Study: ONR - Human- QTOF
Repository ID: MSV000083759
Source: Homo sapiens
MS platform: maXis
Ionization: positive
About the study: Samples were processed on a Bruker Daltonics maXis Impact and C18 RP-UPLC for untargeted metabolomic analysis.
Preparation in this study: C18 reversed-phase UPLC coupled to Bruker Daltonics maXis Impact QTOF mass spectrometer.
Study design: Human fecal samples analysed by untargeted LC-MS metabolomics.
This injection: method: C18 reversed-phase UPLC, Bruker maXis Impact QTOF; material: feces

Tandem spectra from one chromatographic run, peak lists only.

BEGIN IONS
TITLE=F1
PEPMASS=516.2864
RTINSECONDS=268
89.0604 1
133.0867 2
144.0774 1
166.0910 1
177.1134 1
513.2773 2
513.7786 1
514.2786 1
516.2863 100
END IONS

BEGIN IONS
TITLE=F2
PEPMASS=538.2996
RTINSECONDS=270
89.0607 1
133.0872 1
144.0777 1
177.1125 1
535.2911 2
535.7927 1
538.2996 100
END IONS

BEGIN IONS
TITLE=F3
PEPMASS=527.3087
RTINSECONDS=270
87.0446 5
89.0602 73
102.0685 4
124.0810 5
131.0716 6
133.0867 100
134.0895 8
144.0777 38
166.0906 17
177.1132 64
178.1163 7
188.1037 4
221.1397 16
243.1220 4
287.1485 5
375.2002 5
435.2214 5
479.2528 4
523.2755 7
523.7782 11
524.2777 34
524.7819 14
525.2901 19
END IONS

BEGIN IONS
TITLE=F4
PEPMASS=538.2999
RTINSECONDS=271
89.0603 2
133.0864 2
144.0779 1
177.1133 1
535.2897 2
535.7917 1
536.2916 1
538.2999 100
END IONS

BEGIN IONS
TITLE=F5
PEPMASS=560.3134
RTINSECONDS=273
89.0602 2
133.0869 2
144.0780 1
166.0910 1
177.1133 1
557.3031 2
557.8069 1
558.3041 1
560.3130 100
END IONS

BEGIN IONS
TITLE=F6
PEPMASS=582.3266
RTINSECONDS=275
89.0602 1
133.0865 2
144.0784 1
166.0910 1
177.1127 1
579.3164 2
579.8200 1
580.3186 1
582.3265 100
END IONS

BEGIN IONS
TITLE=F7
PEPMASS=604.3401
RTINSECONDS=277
89.0606 1
133.0868 2
144.0782 1
166.0922 1
177.1137 1
601.3307 2
601.8332 1
602.3385 1
604.3403 100
END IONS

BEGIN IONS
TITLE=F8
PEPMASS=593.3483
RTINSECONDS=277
87.0448 4
89.0607 61
102.0689 4
131.0712 7
133.0869 100
134.0894 6
144.0778 52
166.0918 25
177.1138 60
178.1174 7
188.1037 9
199.0946 5
210.1163 4
221.1403 16
265.1665 6
287.1496 5
331.1750 4
435.2218 4
437.2372 5
569.3195 6
589.3145 4
589.8187 55
590.3188 53
590.8211 15
591.3151 8
END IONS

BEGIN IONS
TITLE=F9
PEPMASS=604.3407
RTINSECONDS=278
89.0601 1
133.0869 3
144.0777 1
166.0912 1
177.1132 1
601.3309 2
601.8327 1
604.3402 100
END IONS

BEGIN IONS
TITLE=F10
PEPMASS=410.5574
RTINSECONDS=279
73.0302 11
89.0603 82
90.0648 9
102.0680 15
103.0400 13
124.0815 32
133.0875 100
144.0775 15
163.0297 9
174.0732 11
177.1120 22
189.0434 9
196.0866 12
207.0576 13
215.1313 8
217.1051 25
233.0742 25
239.0874 17
240.1113 13
251.0850 19
277.0973 13
349.1870 10
393.2140 19
END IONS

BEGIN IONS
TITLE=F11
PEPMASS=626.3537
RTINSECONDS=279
89.0602 1
133.0869 2
144.0776 1
166.0909 1
177.1137 1
541.0132 1
559.0225 1
622.0311 1
623.0366 11
623.3428 2
623.8460 1
624.0391 3
624.3435 1
626.3534 100
END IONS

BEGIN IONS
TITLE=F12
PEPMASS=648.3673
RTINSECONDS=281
89.0605 1
133.0869 2
144.0778 1
166.0911 1
177.1140 2
188.1045 1
645.3557 1
645.8596 1
646.3602 1
648.3667 100
END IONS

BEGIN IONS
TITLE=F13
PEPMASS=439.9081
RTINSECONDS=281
89.0595 6
133.0877 20
144.0777 7
145.0188 5
163.0313 7
177.1130 11
189.0457 11
196.0887 5
207.0555 8
218.1022 9
233.0719 24
240.1151 5
251.0811 10
262.1275 7
277.0974 13
321.1312 5
365.1504 7
437.2412 8
437.9022 62
438.2351 48
439.9073 100
END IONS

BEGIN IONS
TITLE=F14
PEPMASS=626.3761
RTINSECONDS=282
89.0608 15
102.0680 8
124.0811 6
133.0871 19
177.1138 6
301.1567 4
344.1753 12
468.2528 37
469.2578 12
541.0150 12
593.3376 29
594.3408 11
623.0370 100
624.0391 30
END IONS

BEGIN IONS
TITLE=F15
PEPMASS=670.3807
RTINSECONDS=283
89.0610 2
133.0867 2
144.0776 1
166.0913 1
177.1133 2
188.1041 1
667.3688 2
667.8709 1
668.3754 1
670.3806 100
END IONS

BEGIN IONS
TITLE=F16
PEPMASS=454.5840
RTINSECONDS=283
89.0603 19
133.0867 36
144.0787 28
163.0285 9
166.0912 14
177.1130 25
207.0568 11
233.0713 32
240.1151 10
251.0829 10
261.1341 8
277.0984 26
321.1266 18
365.1555 9
437.9001 10
438.2374 9
452.9132 100
END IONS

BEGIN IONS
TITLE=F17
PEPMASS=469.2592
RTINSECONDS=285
89.0606 8
133.0876 13
144.0785 6
166.0928 3
177.1138 9
196.0880 3
207.0571 3
221.1411 2
233.0720 7
240.1117 2
251.0821 3
277.0999 4
321.1234 2
452.9109 2
467.1961 4
467.2534 36
469.2585 100
END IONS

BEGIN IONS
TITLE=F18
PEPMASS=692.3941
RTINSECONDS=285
89.0611 2
133.0866 3
144.0784 2
166.0911 2
177.1141 1
188.1031 1
221.1399 1
341.1890 1
689.3821 1
689.8849 1
690.3915 1
692.3942 100
END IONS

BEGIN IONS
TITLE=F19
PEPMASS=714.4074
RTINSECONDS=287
89.0605 1
133.0876 4
144.0780 2
155.1006 1
166.0921 1
177.1138 2
188.1041 1
221.1391 1
711.3984 2
711.8998 1
712.3818 1
714.4077 100
END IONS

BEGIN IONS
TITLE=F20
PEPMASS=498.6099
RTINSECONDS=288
89.0601 5
133.0868 5
144.0781 4
145.0195 1
166.0912 2
177.1138 5
189.0455 1
196.0881 1
221.1414 1
233.0729 3
251.0807 2
277.0965 2
321.1257 1
481.9307 2
495.9242 2
496.2499 1
496.6047 22
496.9393 15
498.6097 100
END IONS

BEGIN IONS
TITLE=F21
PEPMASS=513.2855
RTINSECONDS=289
89.0612 4
133.0870 7
144.0774 4
166.0920 3
177.1135 5
188.1039 2
207.0567 1
215.1302 4
221.1429 1
233.0717 2
251.0802 1
277.0976 2
481.2648 1
511.2168 3
511.2798 20
511.6143 14
513.2858 100
END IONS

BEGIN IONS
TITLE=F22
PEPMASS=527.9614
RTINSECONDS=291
89.0609 3
133.0869 5
144.0777 4
166.0929 1
177.1135 5
188.1056 1
221.1415 1
233.0735 2
347.0961 1
511.2781 1
525.2864 2
525.6069 1
525.9550 15
526.2897 13
527.9610 100
END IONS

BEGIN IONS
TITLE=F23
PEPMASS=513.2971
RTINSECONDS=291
80.0554 4
89.0610 30
102.0694 8
124.0822 10
125.0986 4
133.0868 43
144.0776 10
166.0895 4
177.1136 26
215.1299 100
216.1324 12
221.1388 8
259.1564 15
303.1833 10
305.1628 4
393.2130 6
437.2391 8
479.2849 4
481.2638 5
511.2166 7
511.2764 6
511.6166 5
END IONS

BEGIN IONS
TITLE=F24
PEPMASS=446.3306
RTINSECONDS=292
128.0710 8
271.2094 5
428.3199 100
429.3227 31
430.3353 44
431.3368 8
END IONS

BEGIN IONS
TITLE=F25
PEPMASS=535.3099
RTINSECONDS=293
89.0602 11
133.0870 16
144.0787 7
166.0903 5
177.1139 7
363.1674 6
475.2579 8
532.6219 7
532.9580 6
533.2621 100
END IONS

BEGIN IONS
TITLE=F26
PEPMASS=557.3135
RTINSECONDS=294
89.0605 10
133.0868 18
144.0776 4
166.0911 4
177.1138 8
215.1298 68
216.1329 6
221.1399 4
259.1559 10
303.1841 8
347.2098 4
555.2459 4
555.3062 11
555.6404 11
557.3129 100
END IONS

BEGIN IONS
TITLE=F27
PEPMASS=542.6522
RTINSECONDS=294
89.0602 14
124.0814 4
125.0977 5
133.0874 21
144.0788 6
177.1145 7
197.1192 5
215.1301 100
216.1335 10
259.1561 12
303.1828 11
END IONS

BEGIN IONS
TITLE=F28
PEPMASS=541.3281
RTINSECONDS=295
89.0606 12
125.0987 5
133.0868 14
177.1145 7
197.1207 7
215.1299 100
216.1336 13
259.1560 13
303.1849 7
END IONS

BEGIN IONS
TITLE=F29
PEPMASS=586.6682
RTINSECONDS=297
89.0605 15
133.0867 17
144.0780 7
177.1142 9
197.1192 6
215.1295 100
216.1330 10
241.1449 4
259.1555 12
303.1820 7
584.6536 6
584.9922 5
586.6615 61
END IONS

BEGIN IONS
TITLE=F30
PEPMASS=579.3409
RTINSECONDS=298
73.0285 4
80.0552 5
87.0446 4
89.0606 15
102.0682 5
124.0819 8
133.0872 19
144.0773 6
166.0908 4
177.1138 11
519.2822 9
576.3139 5
576.6466 11
576.9836 12
577.2883 100
579.3415 11
END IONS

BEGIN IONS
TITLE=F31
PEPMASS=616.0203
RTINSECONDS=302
80.0544 18
89.0583 57
102.0647 22
103.0390 30
133.0851 100
144.0778 26
173.0778 25
177.1108 44
180.0989 24
188.1013 17
196.0856 20
215.1274 41
271.1520 19
393.9677 29
413.9776 28
415.9626 19
455.9857 25
477.9912 45
493.2033 20
539.2778 19
540.0034 83
553.1705 24
555.2454 18
558.0147 31
569.3106 21
613.1911 50
613.3344 24
614.3062 28
END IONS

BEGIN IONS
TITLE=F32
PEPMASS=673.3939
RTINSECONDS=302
89.0595 7
133.0851 12
177.1100 5
215.1256 100
216.1286 11
259.1518 21
303.1776 17
347.2056 5
611.1627 4
671.1866 8
END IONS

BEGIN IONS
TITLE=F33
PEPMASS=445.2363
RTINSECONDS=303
100.0735 3
105.0685 2
119.0854 2
133.0821 3
140.0677 3
150.0516 2
161.1291 9
165.0885 2
180.1023 3
253.1922 2
271.2017 10
273.2175 13
275.1913 2
301.1482 2
383.1989 2
404.2873 2
410.2981 2
428.3132 28
429.3180 11
430.2529 2
430.3290 23
443.2194 3
445.2366 100
END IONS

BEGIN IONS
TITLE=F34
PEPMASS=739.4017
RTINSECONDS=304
737.4194 1
739.4014 100
END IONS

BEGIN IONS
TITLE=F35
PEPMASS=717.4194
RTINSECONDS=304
89.0592 6
133.0844 9
177.1110 4
197.1154 5
215.1256 100
216.1295 15
241.1405 5
259.1520 24
260.1530 5
303.1789 14
347.2030 8
END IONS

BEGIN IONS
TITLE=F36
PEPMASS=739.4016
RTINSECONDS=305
177.0912 1
215.1260 1
617.3812 2
737.3379 1
737.4127 1
739.4012 100
END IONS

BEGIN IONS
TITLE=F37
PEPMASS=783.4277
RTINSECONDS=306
215.1263 1
781.3914 1
781.4419 1
783.4272 100
END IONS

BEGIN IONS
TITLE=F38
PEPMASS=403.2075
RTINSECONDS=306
130.0455 18
149.0928 26
161.0625 19
174.0698 24
189.0432 18
189.0892 20
196.0920 16
215.1245 54
233.0672 20
261.1169 16
277.0928 23
303.0893 17
316.1566 16
341.1914 31
401.2086 30
403.2097 100
END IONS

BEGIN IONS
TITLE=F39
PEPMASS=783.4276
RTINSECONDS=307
83.0484 1
93.0671 1
105.0690 1
107.0840 1
119.0845 1
131.0831 1
133.0992 1
149.0934 1
167.1056 1
177.0879 1
177.1080 1
201.1230 1
215.1272 1
661.4083 1
662.4144 1
781.3549 2
781.4476 1
783.4273 100
END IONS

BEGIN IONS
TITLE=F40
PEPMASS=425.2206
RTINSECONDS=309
79.0521 10
121.0749 36
123.0764 8
125.0949 14
135.0788 11
144.0867 8
157.0970 9
163.0687 10
163.1114 10
197.1141 10
199.1320 20
215.1256 86
216.1270 11
303.1721 8
305.1332 23
307.1473 26
321.1201 9
365.1526 27
367.1315 8
367.1679 24
381.1789 8
383.2173 11
423.1938 59
425.2206 100
END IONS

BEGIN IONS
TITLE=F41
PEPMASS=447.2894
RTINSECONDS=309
149.0215 2
174.0677 1
193.0478 3
215.1251 2
237.0737 2
273.1578 1
341.0625 1
385.0861 1
404.2861 1
428.3174 1
430.3260 1
445.2352 1
447.2888 100
END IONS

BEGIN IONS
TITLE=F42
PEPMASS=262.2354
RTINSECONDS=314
88.0744 22
118.0840 7
214.2142 100
215.2187 11
244.2257 5
262.2357 27
END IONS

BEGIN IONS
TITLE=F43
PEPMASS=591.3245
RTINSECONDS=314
93.0695 1
115.0743 1
133.0866 2
166.0861 1
177.1077 1
199.1297 4
200.1373 1
273.1223 1
299.1363 7
300.1392 1
430.3300 1
451.2191 1
452.3079 2
464.2218 2
466.2281 18
467.2320 7
468.2354 1
481.2587 1
512.3298 8
513.3315 1
534.2949 2
534.7990 1
564.3107 2
588.3302 4
588.8376 1
589.3135 9
591.3287 100
END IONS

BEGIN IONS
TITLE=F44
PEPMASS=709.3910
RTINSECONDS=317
81.0322 1
93.0694 1
121.1000 1
131.0834 1
133.0652 1
166.0853 1
207.0647 1
230.1466 1
275.1741 1
568.2616 1
595.3286 1
677.1237 1
693.3386 1
706.3914 1
707.3708 2
709.3904 100
END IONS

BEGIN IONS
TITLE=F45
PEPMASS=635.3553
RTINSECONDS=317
89.0589 2
133.0838 1
166.0887 1
177.1148 1
180.1003 1
188.1010 1
199.1305 11
200.1358 1
271.1426 1
301.1179 1
331.1656 1
353.1135 1
361.1834 1
412.1202 1
455.1383 2
463.2496 1
513.2495 1
551.2986 1
577.3179 1
578.3203 2
608.3343 1
615.3399 1
632.3511 4
632.8627 2
633.2482 1
633.3392 13
633.8266 1
635.3539 100
END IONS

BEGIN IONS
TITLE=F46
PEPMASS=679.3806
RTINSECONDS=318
89.0579 2
93.0688 1
102.0670 1
124.0801 1
133.0855 3
151.0776 1
155.0994 1
177.1109 2
199.1306 3
200.1368 1
210.1111 1
221.1357 1
232.0926 1
301.1521 1
417.2186 1
508.2794 1
525.2791 1
537.2620 1
552.2674 3
553.2720 1
621.3344 1
676.3839 5
676.8711 1
677.1168 2
677.2314 1
677.3663 13
677.6268 1
679.3790 100
END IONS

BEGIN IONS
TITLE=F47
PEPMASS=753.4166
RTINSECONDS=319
81.0328 1
113.0624 1
117.0699 1
119.0846 1
125.0586 1
129.0682 1
131.0840 1
133.0831 1
135.0773 1
141.0678 1
143.0825 1
147.1138 2
157.0980 1
158.0992 1
167.1080 2
169.0851 1
171.1133 1
195.1031 1
199.1104 1
209.1176 1
219.1371 1
245.1495 1
270.1522 1
271.1647 1
403.2491 1
750.3962 1
751.3987 2
753.4171 100
END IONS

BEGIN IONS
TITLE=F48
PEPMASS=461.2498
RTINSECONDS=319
95.0479 5
157.0983 5
229.0870 4
251.1405 5
389.2080 5
459.2525 100
END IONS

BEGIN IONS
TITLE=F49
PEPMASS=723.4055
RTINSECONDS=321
81.0325 1
89.0547 1
95.0476 1
123.0787 2
124.0781 1
133.0836 1
133.0996 1
141.0887 1
143.0840 2
157.1012 1
175.1119 2
199.1320 7
210.1136 2
221.1332 1
237.1228 1
313.1888 1
341.2036 1
347.1620 1
439.1918 1
696.8818 1
701.3663 1
719.8931 1
720.3289 1
720.4147 4
720.8969 1
721.1591 1
721.3899 13
723.4061 100
END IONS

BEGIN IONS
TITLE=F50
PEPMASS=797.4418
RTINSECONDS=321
79.0518 3
81.0324 5
107.0490 2
109.0651 2
117.0684 2
121.0999 4
131.0829 7
133.0922 3
147.0755 2
147.1173 2
149.0955 4
155.0823 3
157.0992 4
159.0831 2
167.1030 3
169.0884 3
177.0930 3
187.1001 2
193.1155 2
221.1154 3
233.1501 3
246.1379 2
253.1547 2
307.1894 3
357.2001 2
437.1771 3
795.4162 6
797.4411 100
END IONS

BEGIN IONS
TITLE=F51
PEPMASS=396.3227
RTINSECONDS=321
98.0975 1
131.0844 1
147.0796 1
148.0842 1
151.0730 1
157.1002 1
164.1404 1
166.1570 1
173.1287 1
175.1091 1
245.1873 1
273.1841 1
330.2438 1
331.2487 1
359.2672 1
360.2479 1
377.2730 1
396.3227 100
END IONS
